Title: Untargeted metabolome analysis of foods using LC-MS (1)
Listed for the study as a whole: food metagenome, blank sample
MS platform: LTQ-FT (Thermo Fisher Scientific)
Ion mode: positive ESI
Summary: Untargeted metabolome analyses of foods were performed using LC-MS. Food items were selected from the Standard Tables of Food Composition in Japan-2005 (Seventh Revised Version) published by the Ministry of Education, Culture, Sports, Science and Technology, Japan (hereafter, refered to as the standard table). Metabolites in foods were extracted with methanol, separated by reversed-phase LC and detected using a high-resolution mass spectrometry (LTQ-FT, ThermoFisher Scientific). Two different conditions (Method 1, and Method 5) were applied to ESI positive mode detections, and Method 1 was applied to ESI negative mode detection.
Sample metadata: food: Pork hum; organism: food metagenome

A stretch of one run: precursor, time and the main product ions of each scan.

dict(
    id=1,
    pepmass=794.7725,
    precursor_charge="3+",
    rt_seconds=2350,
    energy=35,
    mz_values=[624.715,662.769,674.189,683.303,694.566,730.791,734.224,736.417,737.289,739.424,740.212,743.796,749.532,774.501,783.287,783.966,893.696,905.588,906.633,911.527,975.130,1018.558,1019.629,1022.249,1031.516,1074.931,1076.061,1123.885,1884.226,1890.861,1903.627,1929.084,1943.679,1958.451,1969.119,1983.285],
    intensity_values=[102,93,178,146,118,137,510,212,185,96,942,137,359,80,237,148,102,227,88,146,86,230,89,149,181,190,86,179,88,191,107,79,999,99,142,120]
)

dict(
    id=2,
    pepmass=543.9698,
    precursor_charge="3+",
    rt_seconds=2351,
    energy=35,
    mz_values=[245.205,389.329,413.272,422.210,436.867,464.896,469.750,478.915,489.302,495.191,495.899,501.600,502.349,526.458,530.508,532.370,535.462,555.945,586.567,615.499,621.865,659.354,661.526,665.166,669.363,681.161,685.240,693.702,694.603,734.429,742.238,743.068,744.444,843.437,887.342,997.672],
    intensity_values=[71,42,45,63,32,119,75,304,175,999,46,51,70,129,72,84,63,60,42,38,69,33,31,47,45,31,146,861,96,57,412,38,72,80,37,32]
)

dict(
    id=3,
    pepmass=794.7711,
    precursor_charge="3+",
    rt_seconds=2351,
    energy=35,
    mz_values=[633.383,654.171,662.572,674.145,683.104,728.275,730.534,734.192,736.590,739.760,740.417,743.890,749.330,766.177,777.615,779.468,783.313,784.038,852.637,893.649,905.584,1018.542,1022.491,1031.539,1074.990,1075.636,1123.358,1124.328,1471.877,1859.074,1899.328,1910.102,1919.410,1931.924,1940.138,1973.088],
    intensity_values=[54,99,66,131,146,84,71,298,196,360,293,68,175,50,50,53,262,57,50,67,128,168,91,79,197,48,114,65,69,999,81,71,70,54,55,537]
)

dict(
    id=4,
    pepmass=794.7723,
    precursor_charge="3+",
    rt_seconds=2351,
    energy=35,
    mz_values=[633.400,674.109,682.970,683.632,694.360,728.231,730.650,734.024,736.637,740.035,743.482,749.321,773.802,783.372,861.155,893.630,905.581,911.552,974.629,1018.584,1019.656,1022.439,1031.129,1031.767,1074.938,1117.828,1123.517,1893.999,1907.506,1956.323,1965.421,1978.486,1984.106,1988.175,1988.912,1993.585],
    intensity_values=[83,180,171,73,104,111,233,486,443,999,83,309,96,382,82,151,289,139,90,227,82,93,120,125,230,92,277,279,124,140,116,639,374,207,118,257]
)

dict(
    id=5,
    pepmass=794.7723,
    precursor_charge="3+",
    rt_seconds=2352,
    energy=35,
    mz_values=[624.468,633.644,662.471,674.255,683.162,694.232,728.143,730.645,734.152,736.791,739.625,740.297,740.962,749.422,782.948,783.563,861.276,893.552,905.588,906.541,911.596,954.818,1018.740,1019.667,1022.392,1031.292,1074.916,1075.781,1117.734,1123.482,1471.789,1956.726,1965.248,1990.434,1991.998,1996.713],
    intensity_values=[106,167,99,260,251,129,92,127,775,429,298,999,168,514,97,480,137,151,171,99,136,96,240,84,172,160,294,158,136,251,87,283,171,170,116,96]
)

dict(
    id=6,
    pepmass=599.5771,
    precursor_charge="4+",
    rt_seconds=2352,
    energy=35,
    mz_values=[485.531,486.504,518.631,534.828,543.851,567.978,591.469,644.295,647.453,664.831,665.672,678.458,682.084,691.574,695.417,699.835,705.469,713.900,714.552,732.554,872.594,873.630,969.581,1821.157,1916.363,1921.950,1925.573,1927.924,1932.722,1956.203,1974.997,1976.790,1982.437,1995.430,1996.606,1999.946],
    intensity_values=[999,107,84,153,91,110,73,123,149,165,99,71,116,70,149,75,96,108,74,85,114,66,127,303,309,176,75,311,377,637,79,83,96,69,255,177]
)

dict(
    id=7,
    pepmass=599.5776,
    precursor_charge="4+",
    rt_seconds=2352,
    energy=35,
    mz_values=[437.268,476.655,485.381,485.991,518.384,535.066,543.870,591.238,647.408,656.290,665.017,665.748,678.327,695.336,705.435,713.967,714.760,729.216,732.475,733.566,775.603,872.628,873.658,939.648,969.556,1861.786,1866.722,1904.512,1929.477,1937.791,1951.922,1956.574,1961.421,1993.268,1996.063,1996.881],
    intensity_values=[87,128,999,594,133,255,207,85,201,91,315,143,106,191,139,152,141,153,127,114,109,175,85,89,144,87,106,162,87,242,118,109,151,96,90,89]
)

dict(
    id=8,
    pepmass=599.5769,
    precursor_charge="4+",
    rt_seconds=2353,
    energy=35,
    mz_values=[436.994,485.349,486.073,488.403,534.855,543.863,567.791,591.647,647.357,664.899,665.656,682.479,695.365,705.696,714.010,714.864,729.286,732.451,775.550,872.549,873.607,939.464,940.506,969.694,1866.312,1880.932,1928.267,1939.825,1943.373,1962.173,1968.228,1973.969,1977.860,1981.975,1990.281,1997.441],
    intensity_values=[148,999,683,98,171,127,81,133,185,366,284,80,154,245,125,105,159,136,82,167,98,122,113,93,282,209,87,340,100,103,85,282,405,100,120,167]
)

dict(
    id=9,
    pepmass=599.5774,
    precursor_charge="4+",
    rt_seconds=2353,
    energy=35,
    mz_values=[436.850,476.557,485.517,486.542,518.433,535.120,568.039,591.280,644.602,647.536,648.607,664.798,665.596,678.486,681.988,695.485,696.614,705.651,713.368,714.173,715.287,729.372,732.449,733.555,872.654,873.640,939.699,969.616,1901.380,1928.150,1932.942,1947.650,1968.565,1970.814,1974.732,1979.816],
    intensity_values=[61,64,999,122,90,185,75,85,56,116,57,173,109,61,89,150,57,79,68,184,75,60,103,55,90,64,92,94,85,199,54,77,482,86,111,54]
)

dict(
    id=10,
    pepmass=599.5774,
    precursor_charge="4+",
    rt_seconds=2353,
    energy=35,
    mz_values=[436.996,485.554,486.490,518.428,535.203,568.209,591.201,647.534,664.936,665.611,678.324,682.068,695.463,705.596,714.284,724.715,728.977,729.854,732.722,775.579,872.565,873.464,939.441,969.631,970.639,1947.088,1948.587,1962.576,1974.340,1976.294,1984.863,1993.618,1994.231,1996.163,1997.915,1998.593],
    intensity_values=[107,999,82,86,216,116,91,142,253,114,65,67,161,103,102,55,68,51,79,78,150,53,84,131,82,167,66,195,100,209,82,241,191,114,56,89]
)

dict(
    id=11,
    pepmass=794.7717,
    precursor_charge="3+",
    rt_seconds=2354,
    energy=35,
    mz_values=[654.399,674.284,683.015,730.469,733.996,736.702,739.534,740.177,749.308,783.360,883.950,885.306,893.638,905.845,911.366,966.045,974.776,1018.629,1022.542,1031.638,1074.903,1123.170,1123.825,1745.744,1897.434,1925.101,1933.280,1935.270,1937.591,1948.135,1952.852,1960.834,1976.413,1985.514,1988.861,1997.661],
    intensity_values=[79,117,78,103,310,267,89,679,239,340,77,106,102,153,98,86,111,148,82,263,215,128,116,88,158,428,278,299,456,134,284,549,999,107,297,295]
)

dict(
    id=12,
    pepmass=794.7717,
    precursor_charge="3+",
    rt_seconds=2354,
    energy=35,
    mz_values=[654.219,674.218,683.119,683.907,728.514,730.749,734.211,736.415,737.128,739.392,740.113,741.069,743.584,749.440,777.522,783.420,784.350,893.654,905.569,906.556,911.664,975.169,1018.578,1019.846,1022.313,1031.601,1074.706,1075.549,1123.499,1124.254,1471.831,1862.467,1965.015,1986.688,1992.940,1999.148],
    intensity_values=[86,249,188,126,110,162,529,191,230,169,999,105,212,320,90,554,106,119,250,111,113,128,310,98,154,129,145,111,215,122,110,101,247,832,251,211]
)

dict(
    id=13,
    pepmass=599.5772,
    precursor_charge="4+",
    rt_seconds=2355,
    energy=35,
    mz_values=[437.007,476.242,485.531,486.518,518.451,535.073,568.036,591.202,644.314,647.405,648.465,656.245,665.063,678.317,681.915,695.421,696.431,700.151,705.494,714.161,714.909,729.239,732.575,733.645,775.579,802.691,872.582,873.688,922.431,939.546,969.594,1925.210,1964.449,1990.332,1992.555,1999.101],
    intensity_values=[65,61,999,113,77,200,98,65,46,159,78,47,337,56,68,156,77,80,67,161,57,123,116,47,85,48,127,61,72,77,105,183,46,66,58,183]
)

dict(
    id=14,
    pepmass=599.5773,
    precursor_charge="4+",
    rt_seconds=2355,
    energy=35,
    mz_values=[437.068,476.954,485.594,486.493,518.328,526.198,534.847,535.571,543.827,567.866,591.385,647.419,665.097,678.389,682.019,695.411,700.220,705.675,713.851,714.628,729.090,732.492,733.618,758.375,775.462,872.592,939.650,969.655,970.662,1805.865,1930.850,1959.186,1967.775,1978.657,1990.256,1997.073],
    intensity_values=[77,65,999,70,62,62,106,48,71,87,97,131,250,59,91,111,61,73,117,74,98,111,49,47,51,128,84,89,68,66,412,133,58,411,90,182]
)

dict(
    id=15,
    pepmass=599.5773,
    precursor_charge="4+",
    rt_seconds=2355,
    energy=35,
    mz_values=[437.092,476.605,485.537,486.441,518.458,535.095,536.008,543.756,567.755,568.440,591.198,643.860,647.432,664.862,665.608,682.216,695.421,696.547,700.094,705.463,713.931,714.745,729.196,732.497,733.521,775.457,872.528,922.316,939.518,969.577,1816.856,1919.935,1929.115,1973.111,1994.686,1995.457],
    intensity_values=[99,80,999,154,72,247,71,68,56,59,89,116,144,213,228,102,148,57,88,101,166,92,137,108,61,59,113,56,80,119,53,77,61,256,549,67]
)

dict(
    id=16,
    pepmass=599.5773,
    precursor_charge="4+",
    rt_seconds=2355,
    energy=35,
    mz_values=[476.679,485.524,486.533,518.439,534.808,535.643,544.025,591.482,643.783,647.479,665.099,678.455,681.997,695.468,700.074,705.268,714.110,714.957,729.814,732.478,775.605,872.599,939.437,969.612,970.628,1860.599,1909.080,1937.888,1950.126,1952.056,1968.347,1969.735,1975.761,1990.923,1994.909,1997.758],
    intensity_values=[116,999,101,71,116,106,71,72,92,103,274,71,106,140,89,98,192,72,138,70,76,133,99,114,93,349,274,128,127,77,436,708,160,144,113,82]
)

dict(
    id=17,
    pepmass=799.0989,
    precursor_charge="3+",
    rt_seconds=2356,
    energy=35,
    mz_values=[436.867,485.419,535.117,602.024,664.773,695.450,700.011,705.549,714.160,732.376,768.351,788.074,866.358,872.597,939.346,940.612,969.675,970.664,971.652,1068.791,1426.777,1427.734,1844.907,1895.036,1901.155,1922.188,1925.920,1950.806,1963.178,1970.104,1974.072,1978.958,1980.281,1982.719,1987.200,1990.864],
    intensity_values=[89,667,70,92,78,92,183,245,81,162,111,110,81,91,73,86,999,360,99,75,243,94,182,70,121,70,76,563,74,262,105,163,93,112,249,113]
)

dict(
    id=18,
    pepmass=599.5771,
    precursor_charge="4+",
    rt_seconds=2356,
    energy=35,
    mz_values=[436.996,476.516,485.511,488.455,518.426,535.000,543.987,568.000,591.190,647.398,665.106,678.337,682.252,695.486,696.762,700.030,705.490,714.171,715.094,729.205,732.436,775.547,872.519,939.357,969.647,970.643,1812.172,1912.631,1935.823,1942.739,1966.989,1980.901,1983.355,1984.403,1995.730,1997.070],
    intensity_values=[69,72,999,47,94,166,80,99,57,131,203,77,85,125,54,80,102,138,47,114,78,56,142,48,93,54,53,96,76,72,62,88,264,49,168,72]
)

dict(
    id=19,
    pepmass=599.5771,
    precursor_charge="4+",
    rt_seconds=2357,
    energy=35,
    mz_values=[476.712,485.575,486.538,488.295,518.412,535.022,543.866,591.213,644.021,647.477,648.568,664.203,664.986,665.621,682.005,695.386,696.497,700.216,705.253,706.400,714.186,715.275,729.293,732.406,872.636,873.810,939.397,940.574,969.563,970.657,1923.142,1964.271,1965.126,1972.966,1986.758,1995.105],
    intensity_values=[85,999,234,61,61,194,101,54,75,130,51,65,195,204,110,125,113,133,81,47,166,49,132,105,126,61,77,45,119,68,52,53,59,184,312,247]
)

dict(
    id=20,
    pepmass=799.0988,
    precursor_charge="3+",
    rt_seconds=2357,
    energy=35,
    mz_values=[485.428,650.439,700.021,705.411,714.125,732.476,733.558,768.272,863.708,872.623,893.686,899.420,921.540,943.867,965.035,969.600,970.633,971.637,1068.680,1426.731,1427.705,1826.832,1859.125,1880.659,1923.435,1944.555,1949.171,1953.786,1966.808,1971.924,1974.199,1976.829,1978.681,1989.069,1990.527,1993.206],
    intensity_values=[771,58,67,58,140,107,86,128,65,115,79,72,64,62,88,999,471,74,112,195,249,77,85,84,503,169,58,460,99,426,233,110,68,62,133,63]
)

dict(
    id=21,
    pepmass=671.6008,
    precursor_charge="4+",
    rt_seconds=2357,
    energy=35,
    mz_values=[584.349,613.008,617.402,618.443,653.841,778.377,790.708,816.967,822.867,824.108,851.190,1892.048,1908.281,1922.097,1937.194,1943.258,1944.434,1946.419,1959.859,1963.492,1968.289,1980.641,1987.806,1992.881],
    intensity_values=[19,18,999,34,18,11,13,11,544,19,99,11,20,37,11,148,95,20,17,10,17,12,47,60]
)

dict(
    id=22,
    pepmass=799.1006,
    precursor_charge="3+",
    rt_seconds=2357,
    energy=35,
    mz_values=[485.581,486.521,602.003,656.199,664.749,695.423,700.415,705.472,714.021,732.512,733.447,768.310,851.243,872.505,888.515,899.333,921.697,939.686,965.060,969.599,970.627,971.642,1068.712,1069.660,1426.810,1427.872,1428.940,1935.909,1952.495,1964.972,1970.102,1979.672,1986.726,1988.935,1995.852,1997.055],
    intensity_values=[759,61,77,58,58,101,68,114,116,128,78,90,103,88,53,103,70,93,98,999,368,114,101,52,274,192,82,142,114,391,140,100,56,190,129,116]
)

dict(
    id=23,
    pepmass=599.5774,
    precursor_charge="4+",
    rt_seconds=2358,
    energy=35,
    mz_values=[477.084,485.548,486.615,518.429,535.083,543.923,568.129,591.427,644.183,647.516,648.626,664.865,665.567,678.378,681.933,695.453,696.510,705.587,714.234,729.164,732.458,872.550,873.592,922.601,939.512,969.530,1938.237,1945.010,1948.276,1951.513,1955.182,1967.530,1969.382,1978.412,1994.731,1998.265],
    intensity_values=[58,999,156,60,118,63,67,45,54,144,49,237,108,45,62,108,61,76,153,90,108,100,44,67,80,84,65,63,48,122,156,49,229,42,268,58]
)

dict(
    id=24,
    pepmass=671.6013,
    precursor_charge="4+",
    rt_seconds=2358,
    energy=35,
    mz_values=[584.309,588.657,612.901,617.408,618.455,619.578,790.295,790.914,816.784,818.119,822.866,851.222,1923.277,1933.139,1947.853,1955.552,1998.931,1999.559],
    intensity_values=[14,11,11,999,25,14,15,11,15,17,472,72,23,61,22,17,12,11]
)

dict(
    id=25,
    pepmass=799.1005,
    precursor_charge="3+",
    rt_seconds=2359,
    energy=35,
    mz_values=[437.066,485.576,602.099,695.512,699.884,705.679,714.327,732.569,768.224,776.618,788.112,872.540,969.580,970.707,1068.486,1426.781,1427.847,1428.827,1838.823,1888.298,1893.543,1910.060,1917.058,1923.253,1926.327,1927.597,1936.189,1938.280,1957.365,1962.001,1963.845,1973.353,1981.721,1984.425,1986.631,1993.620],
    intensity_values=[72,685,94,107,70,110,66,106,150,65,63,78,575,238,70,199,108,60,74,202,125,121,97,999,64,365,161,158,167,486,175,98,515,117,584,120]
)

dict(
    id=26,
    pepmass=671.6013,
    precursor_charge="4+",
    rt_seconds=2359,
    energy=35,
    mz_values=[583.997,588.596,612.949,617.319,618.195,618.981,637.751,638.577,653.707,657.405,727.859,778.388,790.264,797.009,817.426,822.810,823.878,851.066,851.766,1880.604,1907.528,1930.720,1933.209,1949.564,1961.030,1977.383,1979.132,1994.595,1996.166,1997.502],
    intensity_values=[30,17,15,999,17,14,16,14,11,12,10,26,18,13,16,475,13,92,12,11,35,11,17,78,75,13,184,65,27,15]
)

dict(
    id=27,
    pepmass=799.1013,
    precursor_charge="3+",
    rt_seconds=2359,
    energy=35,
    mz_values=[437.033,485.378,486.006,602.047,648.618,695.416,699.914,705.140,706.111,732.589,733.540,740.891,753.999,758.963,762.495,768.081,827.104,872.491,891.721,909.025,921.832,939.576,964.991,969.526,970.767,1010.754,1068.958,1426.768,1427.878,1840.271,1907.425,1951.500,1952.927,1955.723,1991.485,1994.284],
    intensity_values=[63,644,105,96,78,95,131,112,60,96,58,75,60,68,71,380,64,143,66,75,63,104,59,999,246,62,75,329,170,98,65,534,92,174,56,257]
)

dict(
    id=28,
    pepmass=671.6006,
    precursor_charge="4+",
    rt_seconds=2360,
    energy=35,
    mz_values=[218.824,584.247,588.708,612.997,617.375,618.412,619.574,638.362,658.906,757.245,778.466,790.339,818.211,822.830,851.138,1855.175,1896.183,1997.885,1999.504],
    intensity_values=[10,24,10,16,999,38,16,14,10,11,22,14,24,514,81,23,34,18,63]
)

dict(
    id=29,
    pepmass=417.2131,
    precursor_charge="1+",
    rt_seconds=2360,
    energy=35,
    mz_values=[154.925,263.098,274.189,302.092,399.199],
    intensity_values=[15,146,56,999,49]
)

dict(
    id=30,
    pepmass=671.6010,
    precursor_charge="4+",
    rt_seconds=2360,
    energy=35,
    mz_values=[584.136,613.151,617.466,618.435,778.424,790.571,816.666,817.346,818.365,822.990,851.196,851.929,1867.848,1874.113,1949.967,1954.832,1960.015,1967.084,1970.019,1974.408,1979.414,1980.607,1990.122,1996.713],
    intensity_values=[37,11,999,25,15,29,14,15,16,512,81,16,20,19,16,21,16,20,45,23,65,20,23,18]
)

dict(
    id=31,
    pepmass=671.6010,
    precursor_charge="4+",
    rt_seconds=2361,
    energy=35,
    mz_values=[584.014,613.000,617.347,618.192,638.621,654.139,778.556,790.029,790.649,818.435,822.751,851.103,1849.850,1910.020,1919.159,1929.939,1940.010,1946.851,1951.897,1956.382,1957.613,1961.669,1972.767,1978.745,1983.710,1985.375,1986.245,1989.578,1992.417],
    intensity_values=[26,19,999,20,12,11,17,14,12,15,537,93,14,17,12,12,12,23,13,68,13,56,15,16,32,18,35,79,22]
)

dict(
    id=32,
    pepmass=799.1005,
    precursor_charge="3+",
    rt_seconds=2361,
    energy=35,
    mz_values=[485.266,485.931,647.406,658.098,695.538,696.986,700.040,705.620,714.163,732.500,754.680,765.315,767.894,769.056,824.238,847.933,872.503,892.947,921.678,922.517,939.049,943.726,946.177,969.578,970.675,1026.344,1068.649,1426.755,1427.899,1903.052,1928.106,1964.491,1967.339,1976.238,1978.597,1992.266],
    intensity_values=[385,156,76,48,117,52,72,90,187,190,49,58,242,49,60,108,111,57,237,65,80,56,50,999,230,54,60,213,162,50,428,142,85,85,169,252]
)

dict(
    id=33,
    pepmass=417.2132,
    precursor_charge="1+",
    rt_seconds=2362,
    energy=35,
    mz_values=[120.037,154.957,263.120,274.053,302.089,399.192],
    intensity_values=[11,10,142,47,999,46]
)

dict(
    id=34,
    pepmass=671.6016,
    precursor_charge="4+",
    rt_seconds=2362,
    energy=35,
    mz_values=[584.373,589.156,613.009,617.480,618.461,619.336,637.526,771.555,778.791,790.346,816.961,818.190,822.974,851.195,1968.448,1970.593,1995.621,1996.924],
    intensity_values=[15,12,16,999,21,18,10,13,14,20,12,11,504,102,22,16,12,24]
)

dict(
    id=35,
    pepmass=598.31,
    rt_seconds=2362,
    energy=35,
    mz_values=[245.039,316.071,421.429,422.372,450.352,482.684,493.060,494.536,496.056,498.247,506.962,512.710,514.017,515.041,516.131,523.777,536.181,542.260,543.030,547.905,549.592,551.011,552.154,553.765,554.417,556.138,557.169,560.049,563.236,568.483,574.666,576.340,576.978,583.224,586.192,588.903],
    intensity_values=[62,44,158,30,26,47,28,25,32,30,36,35,30,26,87,49,135,447,58,26,35,44,40,36,26,71,97,35,256,35,999,45,26,58,38,141]
)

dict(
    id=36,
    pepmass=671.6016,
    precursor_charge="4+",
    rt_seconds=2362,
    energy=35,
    mz_values=[584.138,612.892,617.323,618.368,619.038,619.976,621.426,649.538,771.326,778.278,790.542,816.558,817.979,822.751,851.010,851.704,1870.110,1886.272,1891.039,1910.032,1919.778,1922.661,1944.097,1946.815,1952.411,1971.275,1980.505,1984.278,1985.026,1987.964,1988.884,1994.370],
    intensity_values=[16,17,999,33,16,16,10,12,16,15,25,11,10,620,98,18,11,14,13,28,30,53,68,25,30,16,74,29,146,20,38,27]
)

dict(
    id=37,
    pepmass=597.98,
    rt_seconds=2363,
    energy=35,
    mz_values=[316.080,421.502,450.435,455.980,463.461,493.318,499.258,500.081,507.039,515.447,516.106,519.669,525.832,532.348,536.202,536.836,539.444,542.118,548.908,551.723,553.897,555.564,557.237,563.072,565.384,566.531,568.152,568.868,574.597,575.673,580.132,583.443,584.803,586.008,588.361,589.022],
    intensity_values=[45,211,39,42,34,54,31,97,35,74,31,53,31,38,122,30,37,406,86,63,63,315,99,171,28,42,26,40,999,60,54,28,82,33,119,87]
)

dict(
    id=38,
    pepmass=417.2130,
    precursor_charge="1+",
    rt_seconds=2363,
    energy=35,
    mz_values=[154.842,263.152,274.014,285.962,302.076,399.229],
    intensity_values=[11,155,49,10,999,52]
)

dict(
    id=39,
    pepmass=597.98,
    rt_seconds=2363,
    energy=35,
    mz_values=[245.264,315.969,398.750,421.651,422.368,450.489,463.384,471.819,493.130,495.166,497.451,498.327,501.577,506.801,513.933,515.298,516.146,536.189,539.552,542.091,543.059,548.125,548.980,550.004,551.401,553.706,555.837,556.654,557.498,563.050,563.860,568.654,574.552,575.320,580.051,588.768],
    intensity_values=[42,64,31,486,31,41,32,79,48,61,44,63,32,60,45,169,71,111,105,930,114,68,140,91,109,311,216,53,76,350,54,156,999,41,97,329]
)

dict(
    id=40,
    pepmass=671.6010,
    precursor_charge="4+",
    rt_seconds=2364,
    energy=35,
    mz_values=[218.899,584.099,612.912,617.444,618.529,619.365,727.932,745.659,778.378,779.254,790.412,822.924,824.084,851.119,851.946,1849.076,1884.457,1937.854,1969.214,1979.067,1985.647,1986.455,1993.717,1994.758,1997.427],
    intensity_values=[10,18,14,999,22,13,14,12,15,11,17,509,16,97,12,11,10,24,17,16,14,63,31,49,28]
)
